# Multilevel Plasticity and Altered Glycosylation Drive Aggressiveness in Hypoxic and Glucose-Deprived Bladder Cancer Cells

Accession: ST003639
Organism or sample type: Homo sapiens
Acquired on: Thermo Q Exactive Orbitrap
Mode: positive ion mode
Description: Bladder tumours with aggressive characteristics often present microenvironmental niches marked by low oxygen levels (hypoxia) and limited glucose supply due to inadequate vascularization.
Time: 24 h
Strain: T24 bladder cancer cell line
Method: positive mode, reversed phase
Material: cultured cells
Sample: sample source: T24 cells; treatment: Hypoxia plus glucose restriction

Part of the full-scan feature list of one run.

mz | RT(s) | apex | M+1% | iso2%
128.0194 | 536 | 6.4e4 | - | -
279.2314 | 536 | 6.1e4 | - | -
168.0254 | 536 | 5.8e4 | - | -
186.9810 | 536 | 5.6e4 | - | -
123.0555 | 536 | 5.3e4 | - | -
211.1329 | 536 | 5.3e4 | - | -
198.9784 | 536 | 5.3e4 | - | -
249.1848 | 536 | 5.1e4 | - | -
279.0310 | 537 | 7.0e4 | - | -
247.2265 | 537 | 5.0e4 | - | -
811.6013 | 537 | 4.6e4 | - | -
307.2264 | 539 | 2.6e5 | - | -
324.2530 | 539 | 2.4e5 | - | -
329.2085 | 539 | 6.5e4 | - | -
331.0019 | 539 | 4.9e4 | - | -
138.0281 | 539 | 4.5e4 | - | -
283.2241 | 540 | 2.8e5 | - | -
278.2688 | 540 | 2.4e5 | - | -
149.0184 | 540 | 1.4e5 | - | -
107.0707 | 540 | 1.2e5 | - | -
385.7539 | 540 | 9.7e4 | - | -
89.0603 | 540 | 8.0e4 | - | -
327.2505 | 540 | 6.9e4 | - | -
174.0911 | 540 | 6.2e4 | - | -
86.0607 | 540 | 5.1e4 | - | -
139.0808 | 540 | 4.3e4 | - | -
124.0759 | 540 | 4.3e4 | - | -
679.5083 | 541 | 6.7e4 | - | -
87.0447 | 541 | 5.4e4 | - | -
176.1351 | 541 | 5.0e4 | - | -
172.1332 | 543 | 2.0e5 | - | -
273.2058 | 543 | 1.9e5 | - | -
170.1176 | 543 | 1.6e5 | - | -
352.2462 | 543 | 8.7e4 | - | -
169.1224 | 543 | 6.8e4 | - | -
164.1263 | 543 | 6.0e4 | - | -
275.2580 | 543 | 5.6e4 | - | -
336.3105 | 544 | 1.2e5 | - | -
319.2840 | 544 | 6.2e4 | - | -
129.1105 | 544 | 6.1e4 | - | -
81.3935 | 544 | 5.8e4 | - | -
424.3629 | 544 | 5.1e4 | - | -
468.3894 | 544 | 5.0e4 | - | -
380.3370 | 544 | 5.0e4 | - | -
128.1435 | 544 | 4.4e4 | - | -
436.3935 | 544 | 4.2e4 | - | -
228.2321 | 545 | 2.8e5 | - | -
436.3548 | 545 | 1.7e5 | - | -
90.0919 | 545 | 6.4e4 | - | -
319.1514 | 545 | 4.7e4 | - | -
174.1356 | 545 | 4.1e4 | - | -
179.1178 | 547 | 6.0e4 | - | -
114.0982 | 547 | 4.8e4 | - | -
378.2657 | 548 | 1.3e5 | - | -
437.3583 | 550 | 5.3e4 | - | -
157.1047 | 551 | 5.7e4 | - | -
538.1624 | 551 | 4.5e4 | - | -
136.0160 | 552 | 1.3e5 | - | -
370.2950 | 552 | 1.0e5 | - | -
149.1324 | 552 | 5.9e4 | - | -
414.3212 | 552 | 5.7e4 | - | -
185.1146 | 552 | 5.2e4 | - | -
326.2686 | 554 | 1.4e5 | - | -
299.2578 | 554 | 1.0e5 | - | -
331.2239 | 554 | 6.8e4 | - | -
114.1110 | 554 | 3.8e4 | - | -
174.0913 | 555 | 6.0e4 | - | -
109.0110 | 555 | 4.1e4 | - | -
110.0604 | 558 | 5.6e4 | - | -
247.2056 | 558 | 4.7e4 | - | -
221.1535 | 558 | 4.6e4 | - | -
90.0749 | 558 | 4.4e4 | - | -
291.2314 | 559 | 1.0e5 | - | -
535.5074 | 559 | 4.9e4 | - | -
539.4277 | 559 | 4.4e4 | - | -
174.0661 | 560 | 3.8e4 | - | -
520.4874 | 562 | 1.5e5 | - | -
157.0834 | 562 | 7.4e4 | - | -
322.2738 | 562 | 7.1e4 | - | -
305.2471 | 562 | 6.7e4 | - | -
178.1589 | 562 | 4.6e4 | - | -
249.1847 | 562 | 4.4e4 | - | -
174.0915 | 563 | 6.1e4 | - | -
189.1101 | 563 | 4.9e4 | - | -
168.1382 | 563 | 4.5e4 | - | -
716.5213 | 563 | 4.4e4 | - | -
197.1536 | 563 | 4.3e4 | - | -
138.0912 | 565 | 6.1e4 | - | -
177.1023 | 565 | 5.0e4 | - | -
718.5354 | 565 | 4.7e4 | - | -
174.1144 | 566 | 4.7e4 | - | -
558.5025 | 567 | 6.0e4 | - | -
174.1200 | 567 | 4.7e4 | - | -
114.0980 | 567 | 3.7e4 | - | -
383.0702 | 569 | 1.3e5 | - | -
783.5695 | 569 | 8.4e4 | - | -
424.0966 | 569 | 8.2e4 | - | -
385.0680 | 569 | 7.5e4 | - | -
793.5900 | 569 | 4.4e4 | - | -
466.3289 | 570 | 2.2e5 | - | -
172.1154 | 570 | 1.9e5 | - | -
413.2658 | 570 | 4.8e4 | - | -
425.2141 | 571 | 2.0e5 | - | -
174.0916 | 571 | 6.6e4 | - | -
498.4600 | 571 | 4.3e4 | - | -
281.2473 | 571 | 4.1e4 | - | -
293.2472 | 573 | 2.5e5 | - | -
136.0160 | 573 | 1.0e5 | - | -
116.0531 | 573 | 9.1e4 | - | -
809.5851 | 573 | 8.3e4 | - | -
495.4755 | 573 | 8.0e4 | - | -
781.5541 | 573 | 6.6e4 | - | -
161.1073 | 573 | 5.9e4 | - | -
164.1263 | 573 | 4.6e4 | - | -
614.4809 | 574 | 8.4e4 | - | -
708.5428 | 574 | 7.0e4 | - | -
658.5084 | 574 | 5.1e4 | - | -
81.0705 | 574 | 4.6e4 | - | -
141.0368 | 574 | 4.1e4 | - | -
336.3257 | 575 | 2.4e5 | - | -
556.4413 | 575 | 1.6e5 | - | -
289.2371 | 575 | 1.4e5 | - | -
560.5182 | 575 | 9.4e4 | - | -
512.4149 | 577 | 2.2e5 | - | -
808.5817 | 577 | 1.5e5 | - | -
570.4569 | 577 | 1.3e5 | - | -
135.9804 | 577 | 9.4e4 | - | -
572.5181 | 577 | 4.8e4 | - | -
109.0110 | 577 | 4.6e4 | - | -
491.4442 | 577 | 4.6e4 | - | -
531.5141 | 577 | 4.2e4 | - | -
782.5658 | 578 | 1.6e5 | - | -
754.5336 | 578 | 9.7e4 | 50 | -
289.2734 | 578 | 7.8e4 | - | -
523.5072 | 578 | 5.4e4 | - | -
468.3892 | 579 | 2.8e5 | 26 | -
199.1693 | 579 | 2.7e5 | - | -
482.4049 | 579 | 2.1e5 | 29 | -
526.4306 | 579 | 1.9e5 | - | -
111.1172 | 579 | 1.8e5 | - | -
678.5051 | 579 | 1.6e5 | - | -
287.2214 | 579 | 8.3e4 | - | -
706.5872 | 579 | 7.3e4 | - | -
544.4873 | 579 | 5.9e4 | - | -
766.5716 | 579 | 5.8e4 | - | -
174.0902 | 579 | 5.5e4 | - | -
511.5072 | 579 | 5.3e4 | - | -
377.3260 | 579 | 4.9e4 | - | -
90.0749 | 579 | 4.3e4 | - | -
149.1325 | 579 | 4.2e4 | - | -
297.2400 | 581 | 2.0e5 | - | -
438.3787 | 581 | 1.9e5 | 28 | -
363.3102 | 581 | 1.6e5 | - | -
394.3528 | 581 | 1.5e5 | - | -
780.5505 | 581 | 1.2e5 | - | -
720.5518 | 581 | 8.6e4 | - | -
513.5220 | 581 | 5.0e4 | - | -
716.5205 | 581 | 4.6e4 | - | -
793.5898 | 581 | 4.5e4 | - | -
539.4828 | 581 | 4.5e4 | - | -
154.1226 | 581 | 4.2e4 | - | -
114.1242 | 581 | 4.1e4 | - | -
292.2844 | 582 | 2.8e5 | - | -
170.1175 | 584 | 4.1e4 | - | -
350.3262 | 585 | 1.2e5 | - | -
149.0295 | 585 | 5.1e4 | - | -
306.3000 | 585 | 4.9e4 | - | -
185.1537 | 585 | 4.0e4 | - | -
497.4911 | 586 | 6.9e4 | - | -
472.4882 | 586 | 5.2e4 | - | -
136.0379 | 586 | 5.1e4 | - | -
193.1588 | 586 | 4.9e4 | - | -
718.5359 | 586 | 4.8e4 | - | -
114.0592 | 586 | 3.9e4 | - | -
352.3056 | 588 | 7.0e4 | - | -
117.0913 | 588 | 5.3e4 | - | -
465.4283 | 588 | 4.6e4 | - | -
515.3511 | 589 | 1.0e5 | - | -
211.1693 | 589 | 5.5e4 | - | -
508.3760 | 590 | 2.7e5 | 31 | -
532.4871 | 590 | 1.1e5 | - | -
136.0164 | 590 | 1.0e5 | - | -
136.0049 | 590 | 5.2e4 | - | -
125.0000 | 590 | 4.0e4 | - | -
363.1716 | 592 | 2.4e5 | - | -
209.1536 | 592 | 6.8e4 | - | -
174.1681 | 592 | 4.0e4 | - | -
374.3026 | 593 | 6.8e4 | - | -
185.1145 | 593 | 5.7e4 | - | -
285.2422 | 594 | 5.6e4 | - | -
139.0808 | 594 | 4.7e4 | - | -
207.1744 | 594 | 3.8e4 | - | -
744.5881 | 596 | 9.3e4 | - | -
705.5859 | 597 | 1.8e5 | - | -
735.5688 | 597 | 1.1e5 | - | -
806.5667 | 597 | 8.1e4 | 66 | -
676.4893 | 597 | 6.7e4 | - | -
812.6125 | 597 | 6.6e4 | - | -
149.1174 | 597 | 6.4e4 | - | -
574.5341 | 597 | 6.4e4 | - | -
514.4832 | 597 | 5.4e4 | - | -
498.4611 | 597 | 4.9e4 | - | -
86.0971 | 597 | 3.8e4 | - | -
326.3052 | 599 | 1.2e5 | - | -
512.5187 | 599 | 1.2e5 | - | -
793.5902 | 599 | 4.2e4 | - | -
244.1907 | 600 | 9.3e4 | - | -
283.2630 | 600 | 8.1e4 | - | -
154.1226 | 600 | 4.5e4 | - | -
198.1853 | 600 | 4.4e4 | - | -
271.1878 | 601 | 2.0e5 | - | -
215.1253 | 601 | 1.5e5 | - | -
174.1356 | 601 | 4.7e4 | - | -
178.1589 | 601 | 4.6e4 | - | -
175.0814 | 603 | 4.6e4 | - | -
136.0161 | 604 | 1.2e5 | - | -
160.0790 | 604 | 5.4e4 | - | -
214.1260 | 604 | 4.9e4 | - | -
485.4909 | 604 | 4.8e4 | - | -
718.5363 | 604 | 4.7e4 | - | -
746.5674 | 605 | 2.5e5 | 47 | -
785.5859 | 605 | 1.2e5 | - | -
792.5869 | 605 | 8.9e4 | - | -
415.0423 | 605 | 8.5e4 | - | -
707.5397 | 607 | 2.4e5 | - | -
762.5891 | 607 | 1.8e5 | - | -
301.2371 | 607 | 1.4e5 | - | -
216.1594 | 607 | 1.3e5 | - | -
184.0732 | 607 | 1.0e5 | - | -
834.5978 | 607 | 1.0e5 | - | -
198.1489 | 607 | 1.0e5 | - | -
81.3944 | 607 | 8.6e4 | - | -
718.5720 | 607 | 8.1e4 | - | -
774.5973 | 607 | 7.7e4 | - | -
811.6012 | 607 | 6.7e4 | - | -
181.1222 | 607 | 6.0e4 | - | -
84.5090 | 607 | 5.2e4 | - | -
745.5914 | 607 | 4.9e4 | - | -
235.1693 | 607 | 4.1e4 | - | -
84.2850 | 607 | 3.9e4 | - | -
494.4720 | 608 | 2.2e5 | - | -
150.0912 | 608 | 8.3e4 | - | -
794.6020 | 608 | 5.0e4 | - | -
124.0759 | 608 | 4.3e4 | - | -
521.4909 | 611 | 5.3e4 | - | -
321.2059 | 612 | 1.3e5 | - | -
548.5185 | 612 | 1.3e5 | - | -
835.6011 | 612 | 5.2e4 | - | -
796.6176 | 612 | 4.6e4 | - | -
81.0177 | 614 | 6.1e4 | - | -
525.5226 | 615 | 8.1e4 | - | -
172.1525 | 615 | 6.9e4 | - | -
491.4439 | 615 | 5.1e4 | - | -
522.5030 | 616 | 1.7e5 | - | -
615.1790 | 616 | 5.1e4 | - | -
531.2740 | 618 | 2.8e5 | - | -
548.3006 | 618 | 2.4e5 | - | -
207.1591 | 618 | 4.9e4 | - | -
136.0637 | 619 | 2.1e5 | - | -
536.5186 | 619 | 1.7e5 | 40 | -
289.2736 | 619 | 9.4e4 | - | -
513.5220 | 619 | 6.3e4 | - | -
766.5706 | 619 | 4.7e4 | - | -
468.4564 | 620 | 2.3e5 | - | -
508.4875 | 620 | 1.8e5 | - | -
524.5187 | 620 | 1.6e5 | - | -
534.5029 | 620 | 1.5e5 | - | -
504.4561 | 620 | 1.2e5 | - | -
546.5027 | 620 | 1.1e5 | - | -
526.5348 | 620 | 7.8e4 | - | -
551.5381 | 620 | 6.4e4 | - | -
136.0283 | 622 | 1.9e5 | - | -
496.4876 | 622 | 1.8e5 | - | -
510.5032 | 622 | 1.7e5 | - | -
481.4599 | 622 | 9.5e4 | - | -
333.2996 | 622 | 9.2e4 | - | -
530.4716 | 622 | 6.3e4 | - | -
576.5502 | 622 | 5.8e4 | - | -
453.4285 | 622 | 5.1e4 | - | -
229.1408 | 622 | 4.7e4 | - | -
311.2578 | 623 | 1.0e5 | - | -
174.0665 | 623 | 5.3e4 | - | -
459.4753 | 623 | 4.5e4 | - | -
149.9885 | 623 | 4.2e4 | - | -
136.0614 | 624 | 1.7e5 | - | -
579.4989 | 624 | 6.5e4 | - | -
121.9664 | 626 | 5.8e4 | - | -
538.5348 | 627 | 1.1e5 | - | -
507.4752 | 627 | 6.7e4 | - | -
486.4095 | 627 | 5.8e4 | - | -
137.1071 | 627 | 5.1e4 | - | -
769.5908 | 627 | 4.5e4 | - | -
548.5402 | 628 | 5.5e4 | - | -
532.5177 | 628 | 4.4e4 | - | -
664.3926 | 630 | 1.2e5 | - | -
482.4720 | 631 | 2.3e5 | - | -
490.4405 | 631 | 1.5e5 | 46 | -
259.1904 | 631 | 1.4e5 | - | -
337.2350 | 631 | 9.9e4 | - | -
297.2787 | 631 | 5.5e4 | - | -
549.5237 | 631 | 5.3e4 | - | -
214.1260 | 631 | 5.1e4 | - | -
616.5098 | 631 | 4.7e4 | - | -
492.4563 | 633 | 2.0e5 | - | -
464.4250 | 633 | 1.6e5 | - | -
550.5346 | 633 | 1.3e5 | - | -
562.5340 | 633 | 1.0e5 | 47 | -
467.4441 | 633 | 9.3e4 | - | -
516.4560 | 633 | 8.0e4 | - | -
469.4415 | 633 | 6.0e4 | - | -
228.2322 | 633 | 5.2e4 | - | -
480.4562 | 634 | 2.5e5 | - | -
425.2872 | 634 | 2.3e5 | - | -
452.4249 | 634 | 1.5e5 | - | -
558.5023 | 634 | 5.4e4 | - | -
539.5378 | 634 | 5.3e4 | - | -
478.4406 | 635 | 2.0e5 | - | -
159.0997 | 635 | 1.7e5 | - | -
444.3624 | 635 | 9.4e4 | - | -
483.4755 | 635 | 9.3e4 | - | -
458.3779 | 635 | 8.6e4 | - | -
469.4598 | 635 | 8.5e4 | - | -
663.4527 | 635 | 8.2e4 | - | -
206.0998 | 635 | 6.2e4 | - | -
540.4308 | 635 | 5.5e4 | - | -
336.3258 | 637 | 2.6e5 | - | -
136.0049 | 637 | 2.4e5 | - | -
527.4277 | 637 | 2.2e5 | - | -
506.4720 | 637 | 1.7e5 | - | -
442.4406 | 637 | 1.6e5 | - | -
476.4248 | 637 | 1.5e5 | - | -
109.0764 | 637 | 1.4e5 | - | -
430.4407 | 637 | 1.4e5 | - | -
518.4718 | 637 | 1.3e5 | - | -
462.4093 | 637 | 1.2e5 | - | -
440.4249 | 637 | 1.1e5 | - | -
458.4721 | 637 | 1.1e5 | - | -
136.0349 | 637 | 8.8e4 | - | -
180.0639 | 637 | 6.8e4 | - | -
537.4124 | 637 | 6.7e4 | - | -
437.3970 | 637 | 6.5e4 | - | -
564.5507 | 637 | 6.3e4 | - | -
135.0135 | 637 | 5.6e4 | - | -
472.4884 | 637 | 5.5e4 | - | -
599.5197 | 637 | 4.7e4 | - | -
534.5250 | 637 | 4.4e4 | - | -
118.1059 | 638 | 2.4e5 | - | -
136.0374 | 638 | 2.3e5 | - | -
454.4404 | 638 | 2.3e5 | - | -
428.4249 | 638 | 1.0e5 | - | -
456.3623 | 638 | 6.4e4 | - | -
159.1573 | 638 | 5.9e4 | - | -
123.0554 | 638 | 5.1e4 | - | -
576.5508 | 638 | 4.8e4 | - | -
408.3618 | 638 | 4.1e4 | - | -
284.2946 | 639 | 2.2e5 | - | -
470.4722 | 639 | 1.7e5 | 49 | -
109.0110 | 639 | 1.6e5 | - | -
448.3937 | 639 | 1.3e5 | - | -
484.4879 | 639 | 1.2e5 | - | -
174.1681 | 639 | 8.9e4 | - | -
170.1732 | 639 | 7.9e4 | - | -
533.5287 | 639 | 6.5e4 | - | -
593.1568 | 639 | 6.4e4 | - | -
456.4563 | 641 | 2.0e5 | - | -
137.0186 | 641 | 1.7e5 | - | -
193.0875 | 641 | 1.7e5 | - | -
444.4563 | 641 | 1.4e5 | - | -
474.4094 | 641 | 1.2e5 | - | -
424.3936 | 641 | 1.1e5 | - | -
502.4405 | 641 | 9.3e4 | - | -
410.3778 | 641 | 7.8e4 | - | -
479.4442 | 641 | 7.6e4 | - | -
435.3815 | 641 | 6.1e4 | - | -
414.4095 | 641 | 5.9e4 | - | -
555.5141 | 641 | 5.5e4 | - | -
500.4251 | 641 | 5.5e4 | - | -
520.5173 | 641 | 5.3e4 | - | -
151.0368 | 641 | 5.1e4 | - | -
105.9541 | 641 | 4.7e4 | - | -
508.5175 | 642 | 4.9e4 | - | -
190.1590 | 643 | 1.0e5 | - | -
188.1433 | 643 | 8.8e4 | - | -
147.9838 | 643 | 7.4e4 | - | -
174.1895 | 643 | 5.0e4 | - | -
136.1119 | 645 | 2.2e5 | - | -
136.0388 | 645 | 2.1e5 | - | -
183.0127 | 645 | 8.8e4 | - | -
136.0080 | 645 | 8.6e4 | - | -
270.3154 | 645 | 8.5e4 | - | -
179.0637 | 646 | 2.6e5 | - | -
144.0808 | 646 | 2.4e5 | - | -
175.1482 | 646 | 2.4e5 | - | -
408.3084 | 646 | 2.4e5 | - | -
163.1481 | 646 | 1.9e5 | - | -
251.1852 | 646 | 1.8e5 | - | -
107.0860 | 646 | 1.4e5 | - | -
214.1800 | 646 | 1.4e5 | - | -
170.1540 | 646 | 1.2e5 | - | -
422.3779 | 646 | 1.1e5 | - | -
